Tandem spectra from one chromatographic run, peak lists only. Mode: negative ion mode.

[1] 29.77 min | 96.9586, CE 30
96.9584 | 9999
84.9263 | 75
79.9559 | 374
78.9574 | 3818

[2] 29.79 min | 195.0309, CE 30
195.0302 | 125
193.0153 | 187
190.9990 | 165
162.8380 | 182
160.8403 | 9999
158.8469 | 167
130.9907 | 478
116.9994 | 195
92.9275 | 156
89.0033 | 485
75.0068 | 133
61.0087 | 234

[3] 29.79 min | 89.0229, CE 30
89.0226 | 9999
75.0635 | 756
72.9916 | 1305
70.9357 | 726
60.9915 | 1286
59.0125 | 1271

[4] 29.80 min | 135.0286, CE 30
135.0280 | 9518
87.0075 | 9544
75.0074 | 9999

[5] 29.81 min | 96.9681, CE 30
79.9558 | 1030
78.9574 | 9999
71.6569 | 349

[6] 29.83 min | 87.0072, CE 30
87.0075 | 9999

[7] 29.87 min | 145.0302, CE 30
145.0300 | 9999
101.0036 | 3144
99.5662 | 699
97.7226 | 673
87.0244 | 1971
83.2883 | 688
81.8242 | 665
72.6991 | 664
71.2615 | 1442
65.4599 | 701

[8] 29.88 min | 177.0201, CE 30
177.0193 | 886
175.0040 | 1883
174.0091 | 318
158.9247 | 229
147.0303 | 182
146.0259 | 3249
141.8672 | 812
134.0261 | 256
133.0296 | 1533
132.0338 | 224
131.0138 | 641
113.0008 | 312
102.0075 | 135
101.0037 | 9999
100.0068 | 1102
92.9947 | 312
78.9574 | 387
75.0074 | 129
58.9935 | 137

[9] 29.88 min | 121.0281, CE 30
121.0281 | 9999
94.6400 | 412
77.9125 | 380
71.6713 | 535
52.8973 | 361
52.4387 | 403

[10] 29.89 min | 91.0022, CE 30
76.8753 | 8471
72.9916 | 9999

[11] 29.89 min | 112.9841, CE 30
112.9848 | 482
98.8875 | 115
68.9943 | 9999

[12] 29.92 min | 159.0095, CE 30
159.0103 | 9999
155.0519 | 95
130.9822 | 599
124.1222 | 86
116.0023 | 105
115.0190 | 111
102.9869 | 140
101.0036 | 1750
100.0068 | 556
97.0644 | 176
74.9791 | 91
70.9363 | 211
60.9495 | 85

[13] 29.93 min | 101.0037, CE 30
101.0035 | 9999
92.6216 | 912
72.1845 | 1130
66.4917 | 828

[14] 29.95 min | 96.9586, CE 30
96.9584 | 9999
79.9556 | 355
78.9574 | 3540
71.9472 | 71
65.0251 | 98
57.0202 | 72

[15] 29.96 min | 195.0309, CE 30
193.0153 | 129
190.9990 | 150
162.8380 | 147
160.8403 | 9999
158.8450 | 193
130.9910 | 554
116.9994 | 242
92.9275 | 222
89.0040 | 355
88.0075 | 101
75.0074 | 124
61.0087 | 155

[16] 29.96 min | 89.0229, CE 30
89.0233 | 9999
72.9916 | 1202
60.9915 | 1269
56.9537 | 716

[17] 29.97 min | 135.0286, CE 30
91.9564 | 4757
75.0074 | 9999
52.0583 | 4565

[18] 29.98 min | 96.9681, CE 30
79.9557 | 942
78.9574 | 9999
71.6546 | 397

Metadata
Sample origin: Homo sapiens
Acquired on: Agilent 6545 QTOF
Material: breast cancer cells
Strain: MDA-MB-231
Extract: 80% methanol
Genotype: KDM2B knockdown (shKDM2B)
This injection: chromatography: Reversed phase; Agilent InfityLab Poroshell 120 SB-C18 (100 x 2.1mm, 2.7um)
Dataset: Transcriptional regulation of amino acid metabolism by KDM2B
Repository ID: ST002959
